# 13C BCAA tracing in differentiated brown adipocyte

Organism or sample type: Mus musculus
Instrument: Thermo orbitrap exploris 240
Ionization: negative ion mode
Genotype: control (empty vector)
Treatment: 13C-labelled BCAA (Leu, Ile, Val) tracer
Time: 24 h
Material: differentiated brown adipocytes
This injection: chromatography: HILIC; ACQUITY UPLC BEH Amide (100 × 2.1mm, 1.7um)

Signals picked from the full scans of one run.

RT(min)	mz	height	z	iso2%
2.16	373.2956	1.3e5	-	-
2.16	234.0078	1.0e5	-	-
2.16	195.0412	9.4e4	-	-
2.16	103.0312	8.8e4	-	-
2.18	347.2799	3.5e5	-	-
2.18	199.1706	2.4e5	-	-
2.18	434.8613	2.1e5	-	-
2.18	315.9273	1.9e5	-	-
2.18	240.0376	1.6e5	-	-
2.18	103.0401	1.4e5	-	-
2.18	136.9913	1.2e5	-	-
2.18	316.9250	1.2e5	-	-
2.18	277.0332	9.7e4	-	-
2.18	288.0863	7.6e4	-	-
2.18	116.0718	7.5e4	-	-
2.19	202.0729	9.2e5	-	-
2.19	309.0706	9.1e5	1	-
2.19	202.0837	8.8e5	-	-
2.19	184.0615	5.0e5	-	-
2.19	235.0825	4.5e5	-	-
2.19	305.0449	3.7e5	-	-
2.19	157.1234	3.6e5	-	-
2.19	203.0870	2.6e5	-	-
2.19	270.0732	2.6e5	-	-
2.19	106.0425	2.4e5	-	-
2.19	391.0733	2.3e5	-	-
2.19	292.8917	2.2e5	-	-
2.19	234.0984	2.1e5	-	-
2.19	202.0633	1.9e5	-	-
2.19	329.0813	1.8e5	-	-
2.19	277.0124	1.7e5	-	-
2.19	179.0298	1.7e5	-	-
2.19	228.0647	1.5e5	-	-
2.19	234.9760	1.3e5	-	-
2.19	241.2174	1.2e5	-	-
2.19	365.0653	1.1e5	-	-
2.19	151.0527	1.1e5	-	-
2.19	167.0350	1.1e5	-	-
2.19	337.0239	1.1e5	-	-
2.19	375.8938	8.7e4	-	-
2.19	256.1015	8.7e4	-	-
2.19	310.9567	8.1e4	-	-
2.21	365.0111	7.2e5	-	-
2.21	310.9023	4.7e5	-	-
2.21	455.1421	4.4e5	-	-
2.21	273.0729	3.6e5	-	-
2.21	365.1174	2.6e5	-	-
2.21	171.1391	2.4e5	-	-
2.21	383.0218	2.3e5	-	-
2.21	170.9909	2.0e5	-	-
2.21	325.0445	2.0e5	-	-
2.21	327.1299	1.9e5	-	-
2.21	369.0912	1.7e5	-	-
2.21	195.0140	1.4e5	-	-
2.21	338.9637	1.3e5	-	-
2.21	163.0613	1.1e5	-	-
2.21	191.0131	1.1e5	-	-
2.21	133.0507	8.8e4	-	-
2.21	216.9909	7.6e4	-	-
2.22	202.0850	8.1e5	-	-
2.22	213.0770	4.2e5	-	-
2.22	147.0452	3.9e5	-	-
2.22	202.0886	3.0e5	-	-
2.22	339.0942	2.3e5	1	-
2.22	122.9790	1.9e5	-	-
2.22	116.9726	1.8e5	-	-
2.22	202.0925	1.7e5	-	-
2.22	214.0490	1.4e5	-	-
2.22	205.0290	9.9e4	-	-
2.22	300.1093	9.4e4	-	-
2.22	109.0408	8.7e4	-	-
2.22	195.0081	8.6e4	-	-
2.22	77.0396	8.3e4	-	-
2.22	272.9914	7.7e4	-	-
2.24	266.0446	3.2e5	-	-
2.24	295.1036	3.1e5	-	-
2.24	163.0401	2.9e5	-	-
2.24	287.9946	1.9e5	-	-
2.24	202.0909	1.6e5	-	-
2.24	122.9798	8.5e4	-	-
2.24	93.0346	8.2e4	-	-
2.24	135.0664	7.7e4	-	-
2.25	202.0727	9.6e5	-	-
2.25	203.0858	3.4e5	1	-
2.25	201.0173	1.4e5	-	-
2.25	289.0954	1.2e5	-	-
2.25	118.9696	8.5e4	-	-
2.25	282.0864	8.4e4	-	-
2.25	329.1245	8.3e4	-	-
2.25	429.0917	7.4e4	-	-
2.27	253.0001	5.4e5	-	-
2.27	171.9965	4.6e5	-	-
2.27	399.0714	4.0e5	1	-
2.27	121.0267	3.3e5	-	-
2.27	228.9556	2.4e5	-	-
2.27	364.9827	2.2e5	-	-
2.27	96.9600	2.1e5	-	-
2.27	315.0160	1.9e5	-	-
2.27	109.9421	1.1e5	-	-
2.27	96.0091	9.8e4	-	-
2.28	381.0590	1.8e5	-	-
2.28	283.0204	8.2e4	-	-
2.30	255.9746	7.5e5	-	-
2.30	191.0133	6.4e5	-	-
2.30	143.9915	2.1e5	-	-
2.30	298.0782	1.6e5	-	-
2.30	373.0209	1.5e5	-	-
2.30	119.0536	7.3e4	-	-
2.31	146.9660	9.4e5	-	-
2.31	261.0382	8.9e5	1	9
2.31	306.1309	4.8e5	-	-
2.31	163.0401	2.8e5	-	-
2.31	229.0746	2.3e5	-	-
2.31	271.9486	9.8e4	-	-
2.31	340.9516	9.4e4	-	-
2.31	363.1196	8.5e4	-	-
2.32	149.0455	3.1e5	-	-
2.32	271.0592	1.8e5	-	-
2.32	179.0405	1.0e5	-	-
2.32	230.9526	7.8e4	-	-
2.34	151.0581	2.1e5	-	-
2.34	227.0607	1.4e5	-	-
2.34	279.9867	8.4e4	-	-
2.35	393.1302	4.0e5	1	-
2.35	87.0451	2.0e5	-	-
2.35	117.0194	1.8e5	-	-
2.35	212.0412	1.5e5	-	-
2.35	317.0994	1.3e5	-	-
2.35	126.9051	1.1e5	-	-
2.37	351.0500	4.3e5	1	-
2.37	271.0825	3.0e5	1	-
2.37	204.0360	2.0e5	-	-
2.37	219.0064	1.7e5	-	-
2.37	238.9909	1.1e5	-	-
2.37	291.0607	8.2e4	-	-
2.38	101.0244	5.0e5	-	-
2.38	325.1507	4.5e5	1	-
2.38	149.0456	2.9e5	-	-
2.38	236.9937	2.8e5	-	-
2.38	328.1253	1.7e5	-	-
2.38	247.0589	1.3e5	-	-
2.38	245.1144	1.3e5	-	-
2.38	131.0351	1.2e5	-	-
2.38	180.9852	1.1e5	-	-
2.38	387.1659	1.1e5	-	-
2.38	357.1188	1.0e5	-	-
2.38	329.0881	9.7e4	-	-
2.38	133.0296	7.8e4	-	-
2.40	185.0223	3.4e5	-	-
2.40	323.0540	3.2e5	-	-
2.40	366.0610	2.8e5	-	-
2.40	187.0194	1.2e5	-	-
2.41	202.0860	5.5e5	-	-
2.41	79.9573	3.6e5	-	-
2.41	178.9882	2.8e5	-	-
2.41	282.0056	1.4e5	-	-
2.41	331.9730	1.2e5	-	-
2.41	315.1089	9.9e4	-	-
2.41	268.0788	8.9e4	-	-
2.41	411.1182	8.0e4	-	-
2.43	206.0072	4.4e5	-	-
2.43	219.9897	2.6e5	-	-
2.43	259.0645	1.2e5	-	-
2.43	179.0299	9.4e4	-	-
2.43	231.0988	8.9e4	-	-
2.46	182.0403	1.1e6	-	-
2.46	265.0482	4.3e5	1	-
2.46	114.9948	4.2e5	-	-
2.46	121.0325	1.9e5	-	-
2.46	285.0359	1.4e5	-	-
2.47	217.0175	2.7e5	-	-
2.47	163.0401	2.5e5	-	-
2.47	211.0282	2.4e5	-	-
2.47	167.9972	1.1e5	-	-
2.48	94.9808	6.1e5	-	-
2.48	193.0719	1.3e5	-	-
2.48	205.0829	8.8e4	-	-
2.48	286.0934	8.6e4	-	-
2.48	183.0381	8.0e4	-	-
2.48	241.0598	7.9e4	-	-
2.50	268.0215	2.3e5	-	-
2.50	181.0176	1.6e5	-	-
2.50	398.2658	8.7e4	-	-
2.51	164.0214	4.6e5	-	-
2.51	181.0004	4.6e5	-	-
2.51	253.0931	1.9e5	-	-
2.51	97.0407	1.3e5	-	-
2.52	113.9914	8.8e5	-	-
2.52	169.0118	5.5e5	-	-
2.52	114.9948	4.3e5	-	-
2.52	225.0980	2.1e5	-	-
2.52	229.0485	8.6e4	-	-
2.54	401.2404	3.9e5	1	-
2.54	138.9858	8.7e4	-	-
2.55	231.0276	6.5e5	1	-
2.55	90.0185	3.8e5	-	-
2.55	270.0886	1.3e5	-	-
2.55	135.0663	1.1e5	-	-
2.55	374.2213	8.7e4	-	-
2.56	171.9864	9.2e5	-	-
2.56	242.1763	3.0e5	-	-
2.58	165.0193	7.9e5	-	-
2.58	207.9535	3.9e5	-	-
2.58	340.0104	2.0e5	-	-
2.58	161.9137	1.4e5	-	-
2.58	348.9896	1.2e5	-	-
2.58	315.0836	1.2e5	-	-
2.58	289.1018	1.1e5	-	-
2.58	179.0403	7.9e4	-	-
2.59	79.9573	3.2e5	-	-
2.59	182.9967	2.2e5	-	-
2.59	202.0996	9.8e4	-	-
2.61	264.0127	4.4e5	1	-
2.61	305.0071	1.3e5	-	-
2.61	225.0437	1.3e5	-	-
2.61	202.0531	1.2e5	-	-
2.61	384.0981	1.2e5	-	-
2.61	323.9160	9.3e4	-	-
2.61	322.0465	9.0e4	-	-
2.61	250.0334	9.0e4	-	-
2.62	289.0332	8.9e5	1	-
2.62	179.9890	6.1e5	-	-
2.62	162.9399	1.4e5	-	-
2.62	275.0539	1.4e5	-	-
2.62	187.9604	1.2e5	-	-
2.62	204.9244	1.0e5	-	-
2.62	356.1711	8.9e4	-	-
2.62	200.0170	8.7e4	-	-
2.62	139.0958	7.7e4	-	-
2.62	145.0143	7.5e4	-	-
2.64	90.0188	9.7e5	-	-
2.64	203.0742	5.5e5	-	-
2.64	203.0857	4.3e5	-	-
2.64	203.0864	3.9e5	-	-
2.64	231.9436	2.2e5	-	-
2.64	283.9518	1.4e5	-	-
2.64	399.0306	1.2e5	-	-
2.64	426.2609	1.2e5	-	-
2.64	316.9214	1.1e5	-	-
2.64	736.0064	1.1e5	-	-
2.64	194.8558	7.5e4	-	-
2.65	307.9421	2.7e5	-	-
2.65	267.0723	2.4e5	-	-
2.65	154.0371	1.2e5	-	-
2.67	171.0430	2.3e5	-	-
2.67	308.0084	1.5e5	-	-
2.67	275.0459	1.1e5	-	-
2.67	201.0708	1.0e5	-	-
2.67	283.0420	7.9e4	-	-
2.67	323.1979	7.9e4	-	-
2.67	166.0227	7.3e4	-	-
2.68	169.0119	1.0e6	-	-
2.68	212.9807	5.5e5	1	11
2.68	332.9625	1.3e5	-	-
2.68	253.0402	1.1e5	-	-
2.68	173.0400	9.2e4	-	-
2.68	249.0629	9.0e4	-	-
2.68	224.9601	8.4e4	-	-
2.68	232.9739	8.3e4	-	-
2.70	202.0850	1.0e6	-	-
2.70	195.0876	8.8e5	1	-
2.70	223.0824	4.8e5	-	-
2.70	281.9845	2.3e5	-	-
2.70	202.0942	1.4e5	-	-
2.70	241.0695	1.4e5	-	-
2.70	293.0418	1.3e5	-	-
2.70	93.9730	1.1e5	-	-
2.71	203.0744	4.7e5	-	-
2.71	136.0882	3.9e5	-	-
2.71	247.0896	3.8e5	-	-
2.71	238.9384	2.2e5	-	-
2.71	383.9398	1.9e5	-	-
2.71	263.9587	1.6e5	-	-
2.71	276.9808	1.5e5	-	-
2.71	335.0341	1.2e5	-	-
2.71	160.9413	8.1e4	-	-
2.72	298.9627	7.4e5	-	-
2.72	115.0037	5.1e5	-	-
2.72	498.2898	4.2e5	1	-
2.72	357.9823	2.2e5	-	-
2.72	237.0553	1.8e5	-	-
2.72	250.0570	1.0e5	-	-
2.74	180.0337	9.2e5	-	-
2.74	202.0865	7.9e5	-	-
2.74	137.9885	3.2e5	-	-
2.74	105.0193	2.7e5	-	-
2.74	239.0774	2.1e5	-	-
2.74	392.9191	1.0e5	-	-
2.74	344.0191	1.0e5	-	-
2.74	243.0762	9.5e4	-	-
2.74	339.1292	9.3e4	-	-
2.75	112.9857	1.1e6	-	-
2.75	114.9948	4.1e5	-	-
2.75	204.9466	7.6e4	-	-
2.77	509.2888	3.6e5	1	-
2.77	215.0329	1.2e5	-	-
2.77	285.1193	1.1e5	-	-
2.77	137.9830	9.4e4	-	-
2.78	165.0782	2.4e5	-	-
2.78	322.9789	1.3e5	-	-
2.78	113.0074	1.1e5	-	-
2.78	255.0473	8.4e4	-	-
2.78	87.0260	7.7e4	-	-
2.80	280.9231	1.4e5	-	-
2.80	432.9766	8.6e4	-	-
2.81	307.0050	6.4e5	-	-
2.81	266.0601	2.4e5	-	-
2.81	254.9655	1.5e5	-	-
2.81	138.9861	1.5e5	-	-
2.81	139.9910	1.5e5	-	-
2.83	139.9825	6.8e5	-	-
2.83	114.9947	3.2e5	-	-
2.83	80.9652	2.4e5	-	-
2.83	300.9880	1.4e5	-	-
2.83	417.0026	1.3e5	-	-
2.83	116.0354	1.1e5	-	-
2.83	314.9367	1.1e5	-	-
2.84	113.9914	6.9e5	-	-
2.84	294.0833	6.9e5	1	-
2.84	112.0041	5.8e5	-	-
2.84	176.0023	4.9e5	-	-
2.84	203.0743	3.7e5	-	-
2.84	86.0248	2.3e5	-	-
2.84	197.9425	1.2e5	-	-
2.84	255.9683	1.0e5	-	-
2.84	483.2730	8.8e4	-	-
2.84	305.9435	8.7e4	-	-
2.84	138.9842	7.5e4	-	-
2.85	195.9454	4.0e5	-	-
2.85	114.0197	2.4e5	-	-
2.85	229.0204	2.0e5	-	-
2.85	285.0105	1.6e5	-	-
2.85	137.9903	1.4e5	-	-
2.85	278.0520	1.4e5	-	-
2.85	257.0155	1.1e5	-	-
2.85	249.9807	8.1e4	-	-
2.85	282.0468	8.1e4	-	-
2.85	345.0605	7.8e4	-	-
2.87	269.0629	4.5e5	-	-
2.87	242.0438	4.0e5	-	-
2.87	177.0227	3.4e5	-	-
2.87	138.9901	3.2e5	-	-
2.87	163.0400	1.8e5	-	-
2.87	272.9931	1.5e5	-	-
2.88	144.9674	4.3e5	-	-
2.88	114.9948	2.7e5	-	-
2.88	240.0362	2.1e5	1	-
2.88	149.0456	1.7e5	-	-
2.88	244.0408	1.4e5	-	-
2.88	147.0663	1.3e5	-	-
2.90	195.0875	6.9e5	-	-
2.90	237.0617	5.7e5	1	-
2.90	84.0091	2.6e5	-	-
2.90	202.0903	1.5e5	-	-
2.90	279.0099	1.3e5	-	-
2.90	114.9363	1.1e5	-	-
2.90	202.0667	1.1e5	-	-
2.90	202.0935	1.0e5	-	-
2.90	218.9887	8.0e4	-	-
2.91	323.1074	2.9e5	-	-
2.91	212.0412	9.0e4	-	-
2.91	418.0689	8.1e4	-	-
2.91	309.1193	7.9e4	-	-
2.93	159.0299	4.8e5	-	-
2.93	481.2574	2.8e5	1	-
2.93	244.9981	2.5e5	-	-
2.93	358.0071	9.8e4	-	-
2.94	163.0612	7.9e5	-	-
2.94	307.0299	2.5e5	-	-
2.94	315.1395	2.0e5	-	-
2.94	90.0826	1.4e5	-	-
2.94	127.0013	1.4e5	-	-
2.94	184.9858	9.9e4	-	-
2.94	154.0258	9.6e4	-	-
2.96	283.1037	1.1e6	1	-
2.96	254.9905	1.8e5	-	-
2.96	165.0054	1.2e5	-	-
2.96	251.0774	1.2e5	-	-
2.96	198.0288	1.1e5	-	-
2.96	253.0315	1.1e5	-	-
2.97	149.0278	7.0e5	1	-
2.97	345.0935	4.3e5	1	-
2.97	282.0094	2.9e5	-	-
2.97	219.0947	1.9e5	-	-
2.97	258.0830	1.9e5	-	-
2.97	333.1866	1.6e5	-	-
2.97	79.9573	1.6e5	-	-
2.98	251.0151	1.4e5	-	-
2.98	279.0348	1.2e5	-	-
2.98	238.0934	1.1e5	-	-
3.00	241.0930	1.5e5	-	-
3.01	320.0738	9.5e5	1	-
3.01	72.0091	1.1e5	-	-
3.01	130.0147	1.0e5	-	-
3.01	193.0256	7.9e4	-	-
3.01	173.0819	7.3e4	-	-
3.03	257.0781	1.1e6	-	-
3.03	293.0549	5.9e5	1	32
3.03	73.0295	4.5e5	-	-
3.03	202.0730	3.5e5	-	-
